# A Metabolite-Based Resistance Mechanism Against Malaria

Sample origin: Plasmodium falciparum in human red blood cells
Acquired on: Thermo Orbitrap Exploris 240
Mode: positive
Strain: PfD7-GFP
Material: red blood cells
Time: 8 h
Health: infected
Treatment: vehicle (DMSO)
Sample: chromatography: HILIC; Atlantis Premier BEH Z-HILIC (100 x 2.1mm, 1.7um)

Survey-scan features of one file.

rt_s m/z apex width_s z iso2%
383 492.815 1.0e5 8 - -
383 512.821 9.8e4 8 - -
383 303.883 8.1e4 6 - -
385 184.985 3.0e5 13 - -
385 240.180 9.0e4 43 - -
385 130.159 2.2e5 6 - -
385 147.114 8.3e4 8 1 -
386 170.092 6.6e4 9 - -
387 476.249 4.4e5 8 1 4
387 251.069 3.1e5 14 1 6
387 146.120 1.4e5 12 - -
387 241.146 6.7e4 18 - -
388 146.122 1.4e5 5 - -
388 146.114 1.4e5 4 - -
389 130.159 2.3e5 14 - -
389 223.031 9.8e4 11 - -
391 203.139 7.9e4 12 - -
392 470.811 5.4e5 4 1 -
392 511.837 3.3e5 4 - -
392 492.815 3.0e5 4 - -
392 535.837 3.0e5 4 - -
392 512.821 2.3e5 4 - -
392 303.883 2.3e5 5 - -
392 83.060 2.0e5 19 - -
392 453.784 1.6e5 4 - -
392 488.821 1.4e5 4 - -
392 487.837 1.3e5 4 - -
392 468.816 1.1e5 4 - -
392 393.338 7.5e4 13 1 -
392 587.738 7.1e4 3 - -
394 186.112 2.2e5 11 1 -
395 241.148 8.0e4 21 - -
395 241.162 7.8e4 12 - -
396 113.107 2.6e5 16 - -
398 194.117 3.7e5 20 - -
398 113.107 2.7e5 18 - -
399 470.811 1.9e5 5 - -
399 511.837 1.3e5 5 - -
399 512.821 9.4e4 4 - -
400 115.123 1.8e5 44 - -
401 241.162 6.9e4 54 - -
402 184.985 3.0e5 11 - -
402 375.321 9.0e4 19 - -
403 83.060 1.7e5 5 - -
403 116.070 1.3e5 108 - -
403 374.301 7.7e4 18 1 -
403 242.151 7.3e4 49 - -
404 278.116 1.4e5 9 1 -
404 189.987 7.2e4 7 - -
405 492.816 7.2e4 27 - -
406 194.117 2.2e5 6 - -
406 168.069 1.6e5 42 - -
406 212.106 9.0e4 9 - -
406 346.197 6.5e4 7 - -
407 177.131 3.9e5 4 1 -
407 184.985 2.9e5 13 - -
407 84.081 1.9e5 4 - -
407 76.094 1.9e5 5 - -
407 148.097 7.0e4 14 - -
408 161.100 2.2e5 5 - -
408 470.811 1.4e5 23 - -
409 494.811 3.6e5 23 - -
409 511.837 8.7e4 12 - -
410 146.117 3.1e5 10 - -
410 272.106 5.0e5 15 1 4
411 330.191 1.1e5 14 2 -
412 405.155 6.9e4 9 - -
413 289.248 1.2e5 13 1 -
413 276.155 9.8e4 18 1 -
413 745.254 9.6e4 11 1 12
413 122.099 8.2e4 11 - -
414 161.100 4.8e5 6 - -
414 76.094 4.8e5 9 - -
414 84.081 4.7e5 10 1 -
414 733.254 9.8e4 10 1 -
414 417.155 8.0e4 8 1 -
414 334.082 7.8e4 9 - -
415 174.050 1.7e5 6 - -
415 101.059 1.7e5 7 - -
415 410.226 1.5e5 7 1 -
415 185.983 1.4e5 97 - -
415 100.075 1.1e5 11 - -
415 230.113 1.0e5 10 - -
415 152.068 7.9e4 6 - -
415 220.011 6.9e4 11 - -
417 198.052 3.2e5 10 1 6
417 182.078 3.2e5 7 1 5
419 175.144 1.9e5 6 - -
419 204.134 1.3e5 9 - -
420 195.122 2.4e5 13 - -
420 221.092 1.3e5 11 1 -
420 218.150 1.1e5 11 1 -
420 185.128 7.3e4 3 - -
421 194.138 2.8e5 14 1 -
421 244.111 1.2e5 18 - -
421 225.121 7.6e4 6 - -
422 184.985 3.0e5 8 - -
422 88.075 3.0e5 70 1 -
422 194.117 2.6e5 6 - -
422 116.068 1.0e5 4 - -
